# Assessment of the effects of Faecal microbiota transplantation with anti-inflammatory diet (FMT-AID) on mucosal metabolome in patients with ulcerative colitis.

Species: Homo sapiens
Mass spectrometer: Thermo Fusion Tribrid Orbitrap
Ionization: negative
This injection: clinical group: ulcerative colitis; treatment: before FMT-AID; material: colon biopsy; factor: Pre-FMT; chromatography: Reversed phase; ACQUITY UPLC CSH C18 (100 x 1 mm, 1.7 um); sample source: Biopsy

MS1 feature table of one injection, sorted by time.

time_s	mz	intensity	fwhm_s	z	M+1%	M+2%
468	586.3207	4.6e4	7	-	-	-
468	799.4345	4.4e4	7	2	81	-
468	364.1880	3.9e4	14	1	20	-
468	735.3167	3.6e4	7	2	75	-
468	720.3942	2.6e4	5	-	-	-
468	195.0642	1.6e4	12	-	-	-
468	528.2832	1.5e4	11	-	-	-
468	609.3623	1.4e4	9	-	-	-
468	528.3043	9.7e3	36	-	-	-
470	138.0195	6.9e4	9	-	-	-
470	270.0960	3.9e4	7	-	-	-
470	622.7525	3.0e4	11	2	72	-
470	427.2565	2.9e4	14	-	-	-
470	625.3204	2.9e4	7	-	-	-
470	164.0352	2.5e4	16	-	-	-
470	189.0768	2.2e4	12	-	-	-
470	501.2679	2.1e4	7	-	-	-
470	415.2201	1.4e4	11	-	-	-
472	663.3363	9.6e4	7	-	-	-
472	387.2251	3.0e4	7	-	-	-
472	397.2458	3.0e4	18	-	-	-
472	340.1879	2.8e4	11	-	-	-
472	441.2357	2.1e4	12	-	-	-
472	895.5265	2.0e4	7	-	-	-
472	711.4049	1.6e4	7	-	-	-
472	374.2085	1.6e4	14	-	-	-
472	306.0768	1.1e4	43	-	-	-
472	429.2721	1.1e4	11	-	-	-
472	228.9942	8.5e3	43	-	-	-
472	271.9295	8.4e3	50	-	-	-
474	443.2877	4.6e4	9	-	-	-
474	910.4902	4.4e4	7	-	-	-
474	241.1082	2.2e4	11	-	-	-
474	334.1776	1.7e4	23	-	-	-
474	442.2673	1.4e4	7	-	-	-
474	530.1387	9.8e3	27	-	-	-
474	371.0922	9.3e3	20	-	-	-
474	429.2356	9.2e3	9	-	-	-
474	130.9288	8.2e3	71	-	-	-
474	208.0544	7.2e3	52	-	-	-
475	437.2771	4.6e4	9	-	-	-
475	411.2615	2.4e4	9	-	-	-
475	454.2673	2.1e4	14	-	-	-
475	157.0869	1.6e4	71	-	-	-
475	615.7373	1.4e4	21	-	-	-
475	275.1040	1.3e4	7	-	-	-
475	488.2518	9.8e3	11	-	-	-
475	197.0431	9.6e3	76	-	-	-
475	148.9389	7.9e3	69	-	-	-
477	267.0440	5.1e4	126	-	-	-
477	462.1919	2.3e4	14	-	-	-
477	671.3448	2.2e4	11	-	-	-
477	745.2945	1.6e4	9	2	75	-
477	485.1533	1.3e4	9	-	-	-
477	90.9965	1.2e4	34	-	-	-
477	597.3047	1.2e4	9	-	-	-
477	112.9877	1.2e4	16	-	-	-
477	376.2244	9.5e3	7	-	-	-
477	193.9519	8.4e3	34	-	-	-
479	815.9221	1.0e5	5	2	92	-
479	722.3298	5.4e4	7	2	79	-
479	90.9947	3.3e4	11	-	-	-
479	243.0333	2.5e4	37	-	-	-
479	304.0804	2.4e4	7	-	-	-
479	116.9308	9.8e3	34	-	-	-
479	215.9218	9.3e3	75	-	-	-
479	519.2464	8.8e3	9	-	-	-
481	502.2521	7.1e4	9	1	23	-
481	515.2837	6.1e4	7	1	32	-
481	127.0763	4.6e4	21	-	-	-
481	392.1830	2.0e4	20	-	-	-
481	439.2928	1.4e4	12	-	-	-
481	254.9391	1.3e4	101	-	-	-
481	294.9539	1.3e4	101	-	-	-
481	187.9418	9.4e3	37	-	-	-
482	168.0302	2.8e4	18	-	-	-
482	461.2408	2.7e4	12	-	-	-
482	269.1033	2.5e4	11	-	-	-
482	509.1206	2.1e4	7	-	-	-
482	446.9061	2.0e4	80	-	-	-
482	356.2557	1.5e4	11	-	-	-
482	322.8869	1.4e4	103	-	-	-
482	175.0975	1.4e4	30	-	-	-
482	192.9935	9.3e3	85	-	-	-
482	245.1032	8.3e3	18	-	-	-
482	159.0298	7.8e3	83	-	-	-
484	151.0399	8.4e4	11	-	-	-
484	227.0926	6.0e4	11	-	-	-
484	455.2514	1.2e4	12	-	-	-
484	237.0770	1.2e4	12	-	-	-
484	514.8935	1.2e4	73	-	-	-
484	399.2615	1.1e4	14	-	-	-
484	229.1083	1.0e4	30	-	-	-
484	248.0725	1.0e4	27	-	-	-
484	769.3743	9.8e3	7	-	-	-
484	548.2730	9.6e3	7	-	-	-
484	259.0103	8.7e3	32	-	-	-
484	514.2885	8.1e3	14	-	-	-
484	137.0355	7.4e3	20	-	-	-
486	172.9914	6.2e4	96	-	-	-
